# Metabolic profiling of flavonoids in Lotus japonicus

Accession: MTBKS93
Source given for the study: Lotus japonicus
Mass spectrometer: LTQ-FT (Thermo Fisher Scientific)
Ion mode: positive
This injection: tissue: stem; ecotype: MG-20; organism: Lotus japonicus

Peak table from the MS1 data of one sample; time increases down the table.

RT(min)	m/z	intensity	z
53.99	810.390	2.9e4	-
53.99	1123.688	2.2e4	-
54.04	810.393	2.9e4	2
54.06	609.267	3.2e4	1
54.06	814.964	2.8e4	-
54.07	1101.698	8.1e4	-
54.09	820.997	5.3e4	-
54.14	674.135	8.4e4	-
54.14	820.985	5.8e4	-
54.14	1102.717	4.3e4	1
54.14	311.997	3.4e4	-
54.14	480.977	2.0e4	-
54.19	924.926	2.0e4	-
54.21	814.961	3.1e4	-
54.21	675.139	2.3e4	-
54.22	308.003	1.2e5	-
54.26	819.986	5.0e4	-
54.31	378.039	7.6e4	-
54.31	676.143	3.2e4	1
54.31	483.992	2.6e4	-
54.33	481.994	5.9e4	-
54.36	308.002	8.4e4	-
54.36	674.133	7.4e4	-
54.36	672.136	5.4e4	-
54.36	378.036	5.1e4	-
54.36	609.268	3.8e4	1
54.36	532.281	3.6e4	-
54.36	816.962	3.1e4	-
54.36	484.980	2.8e4	-
54.38	674.144	6.9e4	-
54.38	533.282	4.7e4	1
54.38	672.147	4.7e4	-
54.38	479.997	3.8e4	-
54.38	311.999	3.2e4	-
54.40	813.009	1.1e5	1
54.40	820.007	5.2e4	-
54.40	811.939	4.6e4	-
54.40	611.299	3.5e4	1
54.40	841.900	2.4e4	2
54.40	540.957	2.1e4	-
54.43	817.990	9.7e4	-
54.43	1102.702	8.8e4	1
54.43	819.988	5.2e4	-
54.43	816.960	2.8e4	1
54.43	1123.683	2.4e4	-
54.45	674.134	7.8e4	1
54.45	481.989	5.5e4	-
54.45	672.137	5.2e4	-
54.45	479.992	3.7e4	-
54.45	611.290	3.1e4	-
54.47	308.001	5.3e4	-
54.47	1113.089	2.0e4	-
54.48	480.980	2.8e4	-
54.50	609.273	3.4e4	-
54.54	309.999	1.2e5	-
54.54	531.279	1.1e5	1
54.54	1101.705	9.9e4	1
54.54	376.040	7.4e4	-
54.54	674.134	7.3e4	-
54.54	672.140	5.9e4	1
54.54	481.990	5.6e4	-
54.54	811.926	4.9e4	-
54.54	611.292	3.6e4	1
54.54	479.992	3.5e4	-
54.54	311.996	3.5e4	-
54.54	483.987	2.6e4	-
54.54	380.034	2.3e4	-
54.55	924.920	2.5e4	1
54.57	819.018	1.2e5	-
54.59	841.382	3.9e4	-
54.61	676.133	3.9e4	-
54.61	532.283	3.2e4	-
54.61	304.644	2.6e4	2
54.62	533.287	4.3e4	-
54.64	842.383	2.3e4	-
54.66	483.989	2.8e4	-
54.68	376.042	7.6e4	-
54.68	481.994	6.2e4	-
54.68	1101.730	4.3e4	1
54.68	484.984	3.3e4	-
54.68	810.407	3.1e4	2
54.68	841.397	3.0e4	-
54.69	480.979	2.5e4	-
54.73	1102.703	7.1e4	-
54.73	309.998	5.6e4	-
54.73	820.981	5.4e4	-
54.73	609.266	3.1e4	-
54.73	810.391	2.8e4	2
54.75	672.137	5.9e4	-
54.75	813.999	4.0e4	-
54.76	815.996	1.0e5	-
54.76	674.134	8.5e4	-
54.76	479.993	4.3e4	-
54.76	484.982	3.5e4	-
54.76	841.380	3.4e4	2
54.76	532.281	3.3e4	-
54.76	380.035	2.6e4	-
54.76	1123.685	2.1e4	-
54.76	922.921	2.0e4	-
54.81	310.000	1.2e5	1
54.81	308.003	1.2e5	-
54.81	1101.726	4.4e4	-
54.81	611.293	3.5e4	-
54.81	483.989	2.6e4	-
54.81	841.898	2.6e4	-
54.81	540.619	2.3e4	3
54.83	821.000	5.1e4	1
54.87	479.998	3.9e4	-
54.87	609.272	3.6e4	-
54.89	815.993	1.0e5	-
54.89	817.990	9.6e4	-
54.89	1101.702	9.4e4	1
54.89	814.966	2.7e4	-
54.89	810.894	2.2e4	-
54.89	1123.685	2.1e4	-
54.90	812.994	1.3e5	-
54.90	674.134	8.3e4	-
54.90	672.136	6.0e4	-
54.90	609.268	3.2e4	-
54.90	816.963	2.4e4	-
54.92	531.281	1.3e5	1
54.92	842.397	2.4e4	2
54.92	1102.736	2.1e4	-
54.94	378.038	8.3e4	-
54.94	304.644	2.3e4	2
54.95	674.141	8.2e4	-
54.95	672.145	5.5e4	1
54.95	484.986	3.9e4	-
54.95	841.885	2.6e4	1
54.97	1102.716	4.4e4	-
54.97	304.643	2.7e4	-
54.97	816.961	2.0e4	-
54.99	676.140	3.9e4	-
54.99	611.300	3.5e4	-
55.00	818.003	1.1e5	-
55.04	820.980	4.1e4	-
55.04	814.962	2.4e4	-
55.04	816.959	2.2e4	-
55.07	1101.701	9.1e4	-
55.07	810.891	2.2e4	-
55.09	308.003	1.1e5	-
55.11	816.963	2.7e4	-
55.12	310.000	1.1e5	-
55.12	841.393	3.2e4	-
55.14	810.896	2.3e4	2
55.16	376.040	6.9e4	1
55.16	820.997	5.3e4	-
55.16	480.978	2.6e4	-
55.19	481.989	5.4e4	-
55.19	533.276	5.1e4	-
55.19	484.981	3.5e4	-
55.21	810.393	2.8e4	-
55.27	378.038	6.8e4	-
55.27	376.041	6.7e4	-
55.27	481.991	6.1e4	-
55.27	811.928	4.6e4	-
55.33	816.961	2.8e4	-
55.34	674.136	8.9e4	-
55.34	672.138	6.1e4	-
55.34	308.001	4.7e4	-
55.34	813.999	4.5e4	-
55.34	609.267	3.6e4	1
55.34	814.966	3.4e4	-
55.34	810.392	3.3e4	-
55.34	924.919	3.2e4	-
55.36	310.001	1.1e5	-
55.38	376.040	6.9e4	-
55.38	481.990	6.2e4	-
55.38	540.618	2.4e4	3
55.39	819.990	5.7e4	-
55.39	675.138	2.5e4	-
55.41	1103.712	2.7e4	-
55.41	816.962	2.4e4	-
55.44	309.999	1.1e5	-
55.44	820.985	6.1e4	-
55.44	676.132	4.4e4	-
55.44	484.982	3.9e4	-
55.44	304.643	2.6e4	2
55.46	609.271	3.6e4	-
55.47	304.645	2.4e4	2
55.49	821.000	5.4e4	-
55.51	816.959	2.4e4	-
55.53	672.137	5.9e4	-
55.54	841.882	2.8e4	-
55.56	378.037	7.4e4	-
55.56	483.987	2.9e4	-
55.57	609.267	3.1e4	1
55.57	810.893	2.5e4	-
55.59	1113.090	1.9e4	-
55.68	484.989	2.8e4	-
55.73	821.005	4.5e4	-
55.75	304.642	2.7e4	2
55.78	816.962	2.6e4	1
55.80	1101.702	1.1e5	1
55.80	810.392	3.0e4	2
55.80	1123.685	2.9e4	-
55.80	1163.625	2.2e4	1
55.88	609.308	4.5e4	-
55.93	811.925	5.4e4	1
55.93	816.969	2.6e4	-
55.93	480.978	2.2e4	-
55.95	814.965	2.5e4	-
55.95	810.898	2.1e4	-
56.00	609.267	2.8e4	1
56.00	816.960	2.4e4	-
56.00	810.892	2.4e4	-
56.03	820.997	5.3e4	-
56.03	484.986	3.2e4	-
56.05	378.038	7.9e4	-
56.05	376.040	7.9e4	-
56.08	674.136	8.4e4	-
56.08	820.985	6.2e4	-
56.08	841.381	3.7e4	1
56.08	304.642	2.8e4	2
56.08	380.034	2.5e4	-
56.12	810.393	3.0e4	2
56.13	378.042	7.8e4	-
56.15	816.966	3.2e4	-
56.17	531.289	9.2e4	-
56.17	312.000	2.8e4	-
56.19	310.007	6.1e4	-
56.21	1101.704	1.0e5	-
56.21	378.037	5.7e4	-
56.21	311.996	3.1e4	-
56.21	821.988	2.3e4	-
56.23	308.002	1.3e5	-
56.23	810.393	2.9e4	-
56.27	309.999	1.2e5	-
56.28	309.999	1.3e5	-
56.28	672.137	5.3e4	-
56.28	481.990	4.7e4	-
56.28	484.981	3.6e4	1
56.28	841.883	2.7e4	-
56.28	304.642	2.5e4	2
56.28	483.987	2.3e4	-
56.32	814.966	2.7e4	1
56.32	810.895	2.6e4	-
56.37	540.618	3.0e4	-
56.39	531.280	1.0e5	-
56.39	376.041	9.2e4	-
56.39	378.038	9.0e4	1
56.39	481.991	5.8e4	-
56.39	672.144	5.2e4	-
56.39	311.997	4.8e4	1
56.39	533.277	4.7e4	-
56.39	479.994	4.0e4	-
56.39	676.138	3.9e4	-
56.42	810.393	2.9e4	2
56.45	811.927	5.6e4	1
56.45	304.644	2.7e4	-
56.47	817.991	1.1e5	-
56.47	814.966	2.9e4	-
56.47	484.981	2.7e4	-
56.47	842.381	2.3e4	2
56.50	533.281	4.3e4	-
56.50	814.009	4.0e4	-
56.50	841.390	3.2e4	2
56.52	378.039	9.0e4	-
56.52	820.996	6.6e4	-
56.52	304.645	2.5e4	-
56.52	540.954	2.2e4	-
56.55	811.418	9.2e4	-
56.55	819.986	4.2e4	-
56.55	816.958	2.4e4	-
56.55	810.891	2.2e4	-
56.57	540.625	3.1e4	-
56.60	376.043	8.8e4	-
56.60	311.996	4.4e4	-
56.62	310.003	1.1e5	-
56.62	531.284	9.5e4	-
56.62	674.149	5.8e4	-
56.62	820.013	4.4e4	-
56.62	811.946	4.2e4	-
56.62	480.980	2.7e4	-
56.62	561.266	2.0e4	-
56.64	609.267	3.2e4	-
56.69	378.037	6.5e4	-
56.73	814.966	3.0e4	-
56.74	311.996	3.9e4	-
56.81	813.006	1.3e5	1
56.81	818.004	1.1e5	-
56.81	481.995	5.5e4	-
56.81	672.147	4.3e4	-
56.81	1101.729	3.7e4	-
56.81	611.297	3.4e4	-
56.81	816.978	2.8e4	-
56.81	841.396	2.6e4	2
56.81	532.288	2.1e4	-
56.83	311.997	4.2e4	-
56.90	816.962	2.7e4	-
